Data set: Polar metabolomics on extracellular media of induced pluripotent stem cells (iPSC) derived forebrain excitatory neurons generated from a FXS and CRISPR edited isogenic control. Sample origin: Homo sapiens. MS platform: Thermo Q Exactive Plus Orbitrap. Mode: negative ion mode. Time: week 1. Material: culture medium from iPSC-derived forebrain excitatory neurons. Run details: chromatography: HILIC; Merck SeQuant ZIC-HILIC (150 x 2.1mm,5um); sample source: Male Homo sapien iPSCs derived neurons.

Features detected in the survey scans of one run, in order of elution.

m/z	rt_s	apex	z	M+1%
118.050	406	9.4e4	-	-
154.048	406	9.0e4	-	-
188.023	406	8.0e4	-	-
116.085	406	6.2e4	-	-
126.019	406	4.8e4	-	-
199.033	406	4.5e4	-	-
325.144	406	3.6e4	-	-
291.094	406	3.4e4	-	-
127.075	406	3.0e4	-	-
343.045	406	3.0e4	-	-
311.169	407	1.2e5	-	-
96.976	407	9.7e4	-	-
113.023	407	6.8e4	-	-
147.055	407	3.8e4	-	-
257.079	407	3.0e4	-	-
303.100	407	3.0e4	-	-
267.066	409	1.8e5	-	-
193.072	409	1.0e5	-	-
176.082	409	1.0e5	-	-
143.035	409	8.7e4	-	-
139.006	409	8.1e4	-	-
215.093	409	7.5e4	-	-
162.030	409	7.3e4	-	-
269.099	409	7.3e4	-	-
266.116	409	6.3e4	-	-
197.083	409	5.2e4	-	-
265.148	409	5.1e4	-	-
221.104	409	5.1e4	-	-
339.094	409	4.9e4	-	-
236.105	409	4.7e4	-	-
187.081	409	4.7e4	-	-
124.970	409	4.5e4	-	-
259.095	409	4.5e4	-	-
406.903	409	4.5e4	-	-
119.043	409	4.5e4	-	-
121.059	409	4.2e4	-	-
205.028	409	4.0e4	-	-
97.161	409	4.0e4	-	-
270.100	409	3.9e4	-	-
94.037	409	3.9e4	-	-
123.030	409	3.9e4	-	-
221.068	409	3.3e4	-	-
233.104	409	3.3e4	-	-
260.115	409	3.2e4	-	-
280.132	409	3.0e4	-	-
175.024	409	3.0e4	-	-
229.092	409	3.0e4	-	-
271.131	409	2.9e4	-	-
285.039	409	4.2e4	-	-
235.121	410	2.1e5	-	-
114.041	410	1.6e5	-	-
242.041	410	9.4e4	-	-
165.091	410	8.6e4	-	-
132.029	410	7.7e4	-	-
317.112	410	6.7e4	1	11
211.097	410	5.8e4	-	-
404.105	410	5.3e4	-	-
369.110	410	5.1e4	-	-
220.101	410	5.1e4	-	-
133.991	410	4.7e4	-	-
189.041	410	4.3e4	-	-
164.890	410	4.2e4	-	-
355.188	410	3.8e4	-	-
294.135	410	3.7e4	-	-
285.077	410	2.9e4	-	-
261.223	410	2.9e4	-	-
95.979	412	1.8e5	-	-
119.072	412	1.8e5	-	-
227.093	412	5.5e4	-	-
136.990	412	4.2e4	-	-
308.013	412	4.1e4	-	-
242.068	412	4.1e4	-	-
185.154	412	4.1e4	-	-
223.109	412	4.0e4	-	-
257.176	412	2.9e4	-	-
375.117	412	2.9e4	-	-
105.018	413	2.3e5	-	-
391.155	413	1.8e5	1	17
203.013	413	1.1e5	-	-
389.143	413	7.4e4	-	-
171.102	413	7.3e4	-	-
150.055	413	5.5e4	-	-
134.060	413	4.1e4	-	-
333.077	413	3.8e4	-	-
427.086	413	3.4e4	1	18
407.256	413	3.4e4	-	-
308.187	413	2.9e4	-	-
265.044	415	2.4e5	-	-
354.032	415	1.1e5	-	-
127.050	415	1.0e5	-	-
103.998	415	9.6e4	-	-
165.018	415	9.1e4	-	-
172.070	415	7.2e4	-	-
97.003	415	6.9e4	-	-
141.066	415	6.7e4	-	-
166.017	415	6.3e4	-	-
153.030	415	5.7e4	-	-
156.066	415	5.5e4	-	-
508.163	415	5.3e4	1	33
168.041	415	5.1e4	-	-
